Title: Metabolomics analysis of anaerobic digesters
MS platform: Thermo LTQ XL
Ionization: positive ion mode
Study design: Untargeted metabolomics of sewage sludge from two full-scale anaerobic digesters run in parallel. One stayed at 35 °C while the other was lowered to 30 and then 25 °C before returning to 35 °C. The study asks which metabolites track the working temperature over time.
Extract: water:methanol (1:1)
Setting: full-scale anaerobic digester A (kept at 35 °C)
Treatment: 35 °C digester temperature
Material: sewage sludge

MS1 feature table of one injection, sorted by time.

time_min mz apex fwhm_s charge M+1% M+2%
14.85 365.969 8.8e3 12 - - -
14.87 141.005 3.9e4 7 - - -
14.87 241.528 3.6e4 28 - - -
14.87 146.094 2.2e4 14 - - -
14.87 325.072 2.1e4 10 - - -
14.87 200.009 1.4e4 5 - - -
14.88 200.028 4.8e4 18 - - -
14.88 138.938 1.3e4 61 - - -
14.88 260.957 9.9e3 9 - - -
14.89 130.159 3.0e5 21 - - -
14.89 305.087 1.9e4 92 - - -
14.89 200.031 1.9e4 14 - - -
14.89 139.989 1.4e4 22 - - -
14.89 286.108 1.3e4 9 - - -
14.89 98.965 1.0e4 46 - - -
14.91 200.026 4.9e4 5 - - -
14.91 298.994 2.6e4 34 - - -
14.91 277.477 2.5e4 46 - - -
14.91 114.091 2.2e4 32 - - -
14.91 200.042 1.5e4 5 - - -
14.91 219.022 1.4e4 6 - - -
14.91 157.975 1.1e4 7 - - -
14.91 162.989 9.5e3 17 - - -
14.92 240.015 2.3e4 31 - - -
14.92 147.112 2.2e4 12 - - -
14.92 118.086 1.8e4 4 - - -
14.92 320.523 1.5e4 17 - - -
14.92 603.184 1.1e4 7 - - -
14.92 194.723 9.9e3 44 - - -
14.94 164.116 3.8e4 15 - - -
14.94 100.112 8.2e3 5 - - -
14.95 59.061 1.5e4 16 - - -
14.95 164.124 1.4e4 6 - - -
14.97 60.057 1.3e4 11 - - -
14.97 611.587 1.0e4 11 - - -
14.97 59.073 8.2e3 13 - - -
14.98 196.952 3.5e5 70 - - -
14.98 316.001 6.1e4 50 - - -
14.98 200.018 5.9e4 20 - - -
14.98 255.989 2.6e4 4 - - -
14.98 105.042 2.2e4 28 - - -
14.98 325.072 2.1e4 13 - - -
14.98 286.106 1.8e4 20 - - -
14.98 228.493 1.7e4 35 - - -
14.98 200.996 1.5e4 30 - - -
14.98 162.989 1.2e4 5 - - -
15.00 317.989 3.5e4 20 - - -
15.00 166.113 2.0e4 7 - - -
15.00 177.006 1.9e4 12 - - -
15.00 200.032 1.9e4 12 - - -
15.00 326.067 1.7e4 5 - - -
15.00 479.276 1.7e4 34 - - -
15.00 256.944 1.5e4 22 - - -
15.00 261.047 1.3e4 12 - - -
15.00 200.105 1.1e4 67 - - -
15.00 436.944 8.8e3 20 - - -
15.00 155.154 8.4e3 12 - - -
15.01 74.096 1.8e5 65 - - -
15.01 77.071 3.0e4 14 - - -
15.01 192.544 1.4e4 8 - - -
15.01 175.001 1.1e4 11 - - -
15.01 303.067 1.1e4 21 - - -
15.01 256.954 1.0e4 12 - - -
15.03 90.525 1.7e4 27 - - -
15.03 193.143 1.4e4 36 - - -
15.04 158.981 1.1e4 54 - - -
15.06 200.019 4.2e4 7 - - -
15.06 307.488 2.6e4 33 - - -
15.06 297.965 1.1e4 14 - - -
15.06 141.113 1.0e4 13 - - -
15.09 326.066 1.7e4 28 - - -
15.09 309.099 1.2e4 20 - - -
15.09 204.995 1.1e4 12 - - -
15.10 102.033 1.7e4 20 - - -
15.10 286.121 1.6e4 17 - - -
15.13 256.951 1.5e4 32 - - -
15.13 147.113 1.2e4 11 - - -
15.15 232.929 9.5e3 4 - - -
15.16 158.984 2.1e4 17 - - -
15.18 286.121 1.7e4 23 - - -
15.19 124.087 2.0e4 4 - - -
15.19 629.599 1.4e4 9 - - -
15.19 306.264 7.9e3 11 - - -
15.21 287.116 1.0e5 30 1 12 -
15.21 104.992 2.7e4 12 - - -
15.21 82.026 7.9e3 9 - - -
15.22 164.115 3.6e4 16 - - -
15.22 370.295 1.3e4 13 - - -
15.22 365.970 1.1e4 12 - - -
15.24 98.975 6.1e4 20 - - -
15.24 139.990 1.4e4 26 - - -
15.24 286.106 1.3e4 20 - - -
15.24 60.057 1.2e4 17 - - -
15.24 243.287 1.2e4 29 - - -
15.24 99.091 1.1e4 32 - - -
15.24 449.217 1.0e4 12 - - -
15.25 130.159 3.4e5 8 - - -
15.25 104.992 4.2e4 11 - - -
15.25 262.981 2.0e4 25 - - -
15.26 325.073 2.2e4 23 - - -
15.26 164.122 1.2e4 32 - - -
15.26 267.172 1.1e4 17 - - -
15.28 192.141 8.6e4 87 - - -
15.28 638.404 1.8e4 7 - - -
15.28 191.022 1.5e4 61 - - -
15.28 320.523 9.9e3 24 - - -
15.28 228.001 9.0e3 8 - - -
15.28 82.026 8.6e3 24 - - -
15.29 166.114 1.7e4 13 - - -
15.29 168.122 1.2e4 76 - - -
15.29 611.787 1.2e4 8 - - -
15.29 112.895 9.9e3 24 - - -
15.29 436.944 7.9e3 8 - - -
15.31 158.986 2.8e4 15 - - -
15.31 474.975 1.8e4 31 - - -
15.31 228.493 1.4e4 10 - - -
15.31 157.974 1.1e4 19 - - -
15.31 297.965 1.1e4 17 - - -
15.31 458.347 1.0e4 20 - - -
15.31 620.593 8.6e3 9 - - -
15.32 268.097 1.9e4 22 - - -
15.32 256.944 8.2e3 11 - - -
15.32 261.048 8.2e3 6 - - -
15.34 80.993 1.6e4 12 - - -
15.34 239.106 1.0e4 5 - - -
15.35 98.975 5.5e4 6 - - -
15.35 164.104 2.8e4 10 - - -
15.35 151.096 1.8e4 32 - - -
15.35 512.930 9.1e3 8 - - -
15.37 192.052 2.4e4 14 - - -
15.37 164.140 1.8e4 22 - - -
15.37 164.080 1.8e4 29 - - -
15.37 629.398 1.5e4 11 - - -
15.37 259.060 1.0e4 19 - - -
15.38 101.071 4.4e4 77 - - -
15.38 200.018 2.7e4 13 - - -
15.38 237.944 1.6e4 13 - - -
15.38 149.023 8.8e3 7 - - -
15.40 200.031 1.8e4 20 - - -
15.40 124.087 1.6e4 19 - - -
15.40 104.107 1.3e4 13 - - -
15.41 213.934 1.3e4 53 - - -
15.43 200.019 3.3e4 17 - - -
15.43 163.132 1.4e4 21 - - -
15.43 262.042 1.1e4 7 - - -
15.43 99.091 9.3e3 4 - - -
15.43 158.154 8.0e3 12 - - -
15.44 130.159 3.4e5 18 - - -
15.44 242.284 5.8e4 310 - - -
15.44 326.068 1.9e4 39 - - -
15.44 139.990 1.4e4 12 - - -
15.44 256.954 1.2e4 4 - - -
15.44 75.099 1.1e4 7 - - -
15.44 158.993 9.0e3 7 - - -
15.44 141.113 8.5e3 12 - - -
15.44 200.064 8.1e3 10 - - -
15.46 200.033 1.2e4 5 - - -
15.46 118.086 1.1e4 9 - - -
15.46 309.099 1.1e4 8 - - -
15.46 199.941 8.3e3 14 - - -
15.47 164.103 3.7e4 7 - - -
15.47 164.140 1.4e4 11 - - -
15.47 164.125 1.0e4 11 - - -
15.49 200.028 2.6e4 13 - - -
15.49 164.120 1.6e4 17 - - -
15.49 629.598 1.3e4 20 - - -
15.49 90.526 1.3e4 16 - - -
15.50 239.106 8.8e3 4 - - -
15.53 638.403 1.3e4 8 - - -
15.53 142.034 8.7e3 11 - - -
15.55 207.159 1.8e4 20 - - -
15.55 193.143 1.2e4 22 - - -
15.55 289.113 1.1e4 14 - - -
15.55 159.015 8.6e3 12 - - -
15.55 194.724 8.2e3 20 - - -
15.55 157.998 8.0e3 36 - - -
15.56 325.072 2.4e4 8 - - -
15.56 391.284 1.8e4 15 - - -
15.56 435.250 1.5e4 21 - - -
15.56 79.991 1.2e4 13 - - -
15.56 163.132 1.2e4 17 - - -
15.56 201.072 1.1e4 9 - - -
15.56 66.150 1.1e4 132 - - -
15.56 60.057 1.0e4 12 - - -
15.56 201.020 8.6e3 12 - - -
15.58 88.075 2.0e5 100 - - -
15.58 146.093 2.4e4 14 - - -
15.58 158.987 2.1e4 6 - - -
15.58 257.967 9.3e3 13 - - -
15.59 200.036 8.7e3 10 - - -
15.62 185.021 9.5e3 8 - - -
15.65 158.012 2.6e5 4 - - -
15.65 287.116 1.0e5 33 - - -
15.65 118.086 2.3e4 27 - - -
15.65 358.367 1.2e4 12 - - -
15.65 199.180 1.2e4 42 - - -
15.65 105.042 1.2e4 21 - - -
15.65 507.328 9.0e3 9 - - -
15.66 165.109 3.3e5 15 - - -
15.66 164.114 5.7e4 12 - - -
15.66 114.091 2.1e4 22 - - -
15.66 523.302 1.4e4 18 - - -
15.66 354.907 9.8e3 42 - - -
15.68 157.974 1.2e4 5 - - -
15.68 206.991 9.0e3 18 - - -
15.68 222.026 8.5e3 24 - - -
15.69 309.098 1.2e4 14 - - -
15.69 370.295 1.2e4 12 - - -
15.69 164.098 1.2e4 12 - - -
15.69 80.993 1.1e4 46 - - -
15.71 98.975 1.8e4 9 - - -
15.71 87.091 1.6e4 7 - - -
15.71 200.031 1.1e4 20 - - -
15.71 228.493 1.1e4 10 - - -
15.71 262.041 1.1e4 7 - - -
15.71 149.117 8.7e3 12 - - -
15.72 286.106 1.4e4 23 - - -
15.72 139.991 1.1e4 5 - - -
15.74 166.114 1.7e4 28 - - -
15.74 200.012 8.8e3 7 - - -
15.75 256.951 1.7e4 6 - - -
15.75 212.086 1.4e4 15 - - -
15.75 164.123 1.2e4 34 - - -
15.75 301.984 9.4e3 19 - - -
15.75 239.106 8.9e3 10 - - -
15.75 162.989 8.8e3 7 - - -
15.75 135.101 8.3e3 6 - - -
15.75 98.965 8.1e3 7 - - -
15.77 164.106 7.5e4 11 - - -
15.77 59.061 1.7e4 7 - - -
15.77 117.113 9.5e3 13 - - -
15.78 268.097 2.7e4 4 - - -
15.78 158.984 2.6e4 33 - - -
15.78 104.992 2.5e4 21 - - -
15.78 124.086 2.1e4 29 - - -
15.78 458.347 1.2e4 8 - - -
15.78 81.520 1.2e4 34 - - -
15.80 118.086 2.3e4 8 - - -
15.80 158.987 1.5e4 13 - - -
15.80 90.525 1.2e4 10 - - -
15.81 196.952 2.3e5 49 - - -
15.81 326.066 2.0e4 43 - - -
15.81 141.113 1.2e4 13 - - -
15.81 414.320 1.1e4 6 - - -
15.81 164.125 1.1e4 10 - - -
15.81 167.110 1.1e4 19 - - -
15.83 325.073 2.4e4 15 - - -
15.83 288.117 1.6e4 29 - - -
15.83 99.091 1.4e4 38 - - -
15.83 282.013 9.7e3 4 - - -
15.84 114.091 1.9e4 21 - - -
15.84 65.019 9.4e3 10 - - -
15.86 143.994 1.3e4 19 - - -
15.86 82.026 9.8e3 20 - - -
15.86 139.991 8.8e3 9 - - -
15.86 217.105 8.6e3 7 - - -
15.87 155.154 1.2e4 7 - - -
15.89 165.109 2.6e5 4 - - -
15.89 60.063 3.5e4 29 - - -
15.89 98.975 3.3e4 23 - - -
15.89 159.015 1.2e4 12 - - -
15.92 81.988 2.6e4 8 - - -
15.92 220.021 2.3e4 18 - - -
15.93 479.276 1.8e4 16 - - -
15.95 74.096 2.3e5 75 - - -
15.95 88.075 1.9e5 14 - - -
15.95 212.086 1.0e4 12 - - -
15.95 256.946 9.6e3 14 - - -
15.96 165.109 2.8e5 8 - - -
15.96 131.162 1.9e4 20 - - -
15.96 164.140 1.6e4 13 - - -
15.96 112.896 1.5e4 8 - - -
15.96 90.525 1.2e4 9 - - -
15.98 77.071 2.5e4 44 - - -
15.98 647.209 1.5e4 4 - - -
15.98 647.010 1.1e4 5 - - -
15.98 638.203 8.9e3 11 - - -
15.98 267.172 8.7e3 6 - - -
15.99 356.472 1.1e4 9 - - -
15.99 193.143 1.0e4 25 - - -
15.99 164.095 8.5e3 6 - - -
15.99 507.327 8.1e3 4 - - -
16.01 200.026 3.1e4 4 - - -
16.01 164.079 1.8e4 20 - - -
16.01 200.014 1.1e4 4 - - -
16.01 354.907 8.3e3 12 - - -
16.02 157.974 8.9e3 6 - - -
16.04 104.992 1.9e4 36 - - -
16.04 146.094 1.1e4 13 - - -
16.05 320.978 8.4e3 9 - - -
16.07 197.955 9.9e3 19 - - -
16.07 139.992 8.5e3 12 - - -
16.08 165.109 2.5e5 4 - - -
16.09 87.091 1.1e5 37 - - -
16.09 655.814 1.5e4 15 - - -
16.11 286.106 1.2e4 6 - - -
16.12 287.116 8.8e4 8 - - -
16.12 237.944 1.5e4 36 - - -
16.12 326.066 1.4e4 23 - - -
16.12 305.156 9.8e3 14 - - -
16.14 164.095 1.2e4 10 - - -
16.14 262.981 1.0e4 29 - - -
16.14 200.029 9.4e3 4 - - -
16.14 167.110 8.6e3 10 - - -
16.15 286.121 1.4e4 14 - - -
16.17 164.140 1.3e4 7 - - -
16.17 83.060 8.5e3 6 - - -
16.18 144.981 5.2e4 58 - - -
16.18 268.097 3.1e4 12 - - -
16.18 664.619 1.3e4 7 - - -
16.18 164.124 1.1e4 7 - - -
16.18 647.611 1.1e4 8 - - -
16.18 523.301 1.0e4 10 - - -
16.18 60.057 9.1e3 12 - - -
16.18 158.001 8.4e3 16 - - -
16.20 165.109 3.1e5 7 - - -
16.20 101.071 4.6e4 26 - - -
16.20 150.094 1.5e4 29 - - -
16.20 117.113 1.1e4 35 - - -
16.21 171.149 7.6e4 589 - - -
16.21 146.094 1.9e4 7 - - -
16.21 502.372 1.4e4 6 - - -
16.21 302.305 1.4e4 26 - - -
16.21 358.012 1.2e4 27 - - -
16.23 124.094 2.5e4 12 - - -
16.23 193.142 1.0e4 9 - - -
16.24 88.075 1.8e5 185 1 3 -
16.24 136.940 8.4e4 148 - - -
16.24 104.992 1.9e4 33 - - -
16.24 202.018 1.4e4 25 - - -
16.24 213.934 1.3e4 5 - - -
16.24 139.989 1.1e4 60 - - -
16.26 164.106 6.3e4 4 - - -
16.26 77.071 2.3e4 21 - - -
16.26 219.037 1.9e4 8 - - -
16.26 166.116 8.6e3 5 - - -
16.27 158.996 2.6e5 5 - - -
16.27 286.118 3.7e4 18 - - -
16.27 191.022 1.1e4 29 - - -
16.27 164.092 1.0e4 12 - - -
16.27 474.974 1.0e4 33 - - -
16.29 164.106 7.7e4 16 - - -
16.30 81.987 3.4e4 7 - - -
16.30 90.525 1.1e4 5 - - -
16.32 200.026 4.1e4 11 - - -
16.32 218.996 2.7e4 11 - - -
16.32 164.127 8.9e3 5 - - -
16.33 114.091 1.6e4 8 - - -
16.33 572.941 8.6e3 7 - - -
16.35 59.059 2.9e4 7 - - -
16.35 192.052 1.2e4 9 - - -
16.35 200.013 1.1e4 20 - - -
16.35 455.348 9.7e3 14 - - -
16.36 165.109 2.6e5 7 - - -
16.36 99.091 1.1e4 18 - - -
16.38 200.018 2.7e4 4 - - -
16.38 98.975 2.5e4 8 - - -
16.38 118.086 2.2e4 12 - - -
16.38 435.250 1.5e4 32 - - -
16.39 124.095 1.7e4 11 - - -
16.39 449.217 1.1e4 13 - - -
16.41 279.159 2.5e4 103 - - -
16.41 223.005 1.3e4 15 - - -
16.42 303.067 8.2e3 11 - - -
16.44 267.172 1.1e4 6 - - -
16.44 149.117 1.0e4 5 - - -
16.44 324.061 9.4e3 10 - - -
16.47 81.987 3.4e4 18 - - -
16.47 176.139 1.6e4 38 - - -
16.47 167.964 1.4e4 31 - - -
16.47 96.921 9.3e3 12 - - -
16.48 183.061 1.3e4 36 - - -
16.48 240.015 1.2e4 4 - - -
16.48 89.079 9.6e3 5 - - -
16.50 79.991 1.0e4 19 - - -
16.50 180.994 9.3e3 20 - - -
16.51 286.119 3.1e4 4 - - -
16.51 420.280 1.1e4 7 - - -
16.51 212.086 8.2e3 7 - - -
16.53 193.143 1.5e4 15 - - -
16.53 239.106 1.0e4 6 - - -
16.53 60.057 1.0e4 93 - - -
16.53 159.999 1.0e4 25 - - -
16.54 146.093 1.9e4 34 - - -
16.54 286.108 1.8e4 9 - - -
16.54 164.098 1.3e4 16 - - -
16.54 158.154 1.1e4 29 - - -
16.54 289.113 1.0e4 5 - - -
16.54 326.064 1.0e4 5 - - -
16.54 502.373 8.2e3 12 - - -
16.54 261.047 8.1e3 9 - - -
16.55 181.979 9.2e3 20 - - -
16.57 655.615 9.3e3 5 - - -
16.58 237.944 1.6e4 20 - - -
16.58 507.327 1.1e4 13 - - -
16.58 99.091 9.5e3 12 - - -
16.58 139.989 8.9e3 19 - - -
16.58 149.117 8.3e3 6 - - -
16.60 158.984 1.9e4 16 - - -
16.60 112.896 1.4e4 7 - - -
